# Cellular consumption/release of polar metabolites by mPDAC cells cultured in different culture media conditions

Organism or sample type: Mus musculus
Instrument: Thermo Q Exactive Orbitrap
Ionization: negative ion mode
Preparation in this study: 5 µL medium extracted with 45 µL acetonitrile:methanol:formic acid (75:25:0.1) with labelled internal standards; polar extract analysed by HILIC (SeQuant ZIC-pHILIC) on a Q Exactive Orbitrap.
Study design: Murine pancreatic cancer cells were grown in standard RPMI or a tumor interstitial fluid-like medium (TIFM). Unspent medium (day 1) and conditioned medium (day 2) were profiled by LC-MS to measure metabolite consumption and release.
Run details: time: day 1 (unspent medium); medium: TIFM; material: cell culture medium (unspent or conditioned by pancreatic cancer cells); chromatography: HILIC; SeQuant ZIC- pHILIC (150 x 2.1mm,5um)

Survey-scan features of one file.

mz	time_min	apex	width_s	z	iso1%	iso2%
152.988	11.76	2.1e5	15	-	-	-
76.971	11.76	1.6e5	25	-	-	-
392.946	11.76	1.2e5	24	1	16	-
384.960	11.76	9.4e4	18	-	-	-
136.025	11.76	6.0e4	10	-	-	-
274.874	11.76	5.6e4	22	-	-	-
158.945	11.76	5.2e4	48	-	-	-
315.968	11.76	4.8e4	29	-	-	-
410.957	11.76	3.7e4	23	-	-	-
294.908	11.76	2.5e4	17	-	-	-
131.047	11.76	2.5e4	29	-	-	-
87.046	11.76	2.4e4	31	-	-	-
108.030	11.76	2.3e4	22	-	-	-
307.119	11.76	2.2e4	15	-	-	-
138.021	11.76	2.1e4	21	-	-	-
182.999	11.76	2.0e4	17	-	-	-
331.982	11.76	2.0e4	12	-	-	-
355.905	11.76	1.9e4	7	-	-	-
254.923	11.78	1.1e5	38	-	-	-
313.893	11.78	5.1e4	18	-	-	-
486.860	11.78	4.0e4	19	-	-	-
278.923	11.78	3.7e4	40	-	-	-
195.074	11.78	3.5e4	12	-	-	-
482.106	11.78	3.4e4	17	-	-	-
196.931	11.78	2.9e4	22	-	-	-
175.948	11.80	8.9e4	17	-	-	-
241.003	11.80	8.1e4	24	-	-	-
235.915	11.80	4.8e4	22	-	-	-
271.936	11.80	3.7e4	16	-	-	-
272.934	11.80	2.5e4	38	-	-	-
253.926	11.82	1.7e5	21	-	-	-
96.978	11.82	1.6e5	19	-	-	-
504.871	11.82	6.7e4	18	1	34	-
332.979	11.82	4.9e4	18	-	-	-
342.932	11.82	4.7e4	12	-	-	-
140.073	11.82	2.3e4	56	-	-	-
238.987	11.82	2.1e4	28	-	-	-
104.004	11.84	3.8e4	62	-	-	-
236.913	11.84	3.2e4	18	-	-	-
107.935	11.84	2.4e4	18	-	-	-
332.901	11.86	7.4e4	15	-	-	-
265.975	11.86	6.8e4	16	-	-	-
199.474	11.86	2.8e4	15	-	-	-
136.951	11.86	2.2e4	22	-	-	-
264.969	11.86	2.0e4	12	-	-	-
329.142	11.88	5.0e4	12	-	-	-
166.995	11.88	3.0e4	27	-	-	-
232.030	11.88	2.6e4	28	-	-	-
314.891	11.88	2.4e4	35	-	-	-
606.228	11.88	2.2e4	15	-	-	-
362.054	11.90	8.8e4	13	-	-	-
111.021	11.90	3.0e4	46	-	-	-
100.041	11.90	2.1e4	64	-	-	-
416.969	11.92	8.7e4	12	-	-	-
180.054	11.92	7.0e4	13	-	-	-
199.002	11.92	3.3e4	48	-	-	-
545.044	11.92	3.2e4	12	-	-	-
343.953	11.92	3.2e4	21	-	-	-
168.522	11.92	2.6e4	7	-	-	-
273.015	11.92	2.1e4	13	-	-	-
476.962	11.92	2.0e4	7	-	-	-
282.965	11.94	8.1e4	22	-	-	-
519.056	11.94	4.8e4	11	-	-	-
265.045	11.94	3.1e4	16	-	-	-
234.961	11.94	3.0e4	13	-	-	-
359.954	11.94	2.7e4	16	-	-	-
523.375	11.94	2.0e4	12	-	-	-
369.950	11.94	2.0e4	12	-	-	-
357.002	11.96	2.0e5	12	1	10	-
156.983	11.96	8.7e4	12	-	-	-
523.061	11.96	7.9e4	15	-	-	-
447.066	11.96	6.7e4	15	-	-	-
212.039	11.96	5.9e4	12	-	-	-
378.985	11.96	4.6e4	15	-	-	-
685.118	11.96	3.8e4	8	-	-	-
435.070	11.96	3.3e4	10	-	-	-
263.964	11.96	2.9e4	15	-	-	-
518.955	11.96	2.2e4	7	-	-	-
152.004	11.96	2.1e4	25	-	-	-
361.032	11.96	2.0e4	6	-	-	-
445.019	11.98	9.5e4	8	-	-	-
365.944	11.98	7.9e4	13	-	-	-
418.921	11.98	6.5e4	22	-	-	-
437.932	11.98	2.8e4	15	-	-	-
160.964	11.98	2.6e4	13	-	-	-
220.985	11.98	2.3e4	12	-	-	-
393.047	11.98	2.2e4	10	-	-	-
154.089	11.98	2.1e4	34	-	-	-
226.944	12.00	2.4e5	15	-	-	-
510.969	12.00	2.1e5	18	1	27	15
287.965	12.00	7.2e4	12	-	-	-
176.041	12.00	6.3e4	13	-	-	-
492.958	12.00	5.6e4	15	1	29	-
423.946	12.00	3.2e4	8	-	-	-
522.895	12.00	2.4e4	12	-	-	-
300.981	12.00	2.3e4	23	-	-	-
143.109	12.00	2.3e4	58	-	-	-
358.954	12.02	2.6e5	16	-	-	-
414.981	12.02	1.9e5	17	1	17	-
244.954	12.02	1.1e5	16	-	-	-
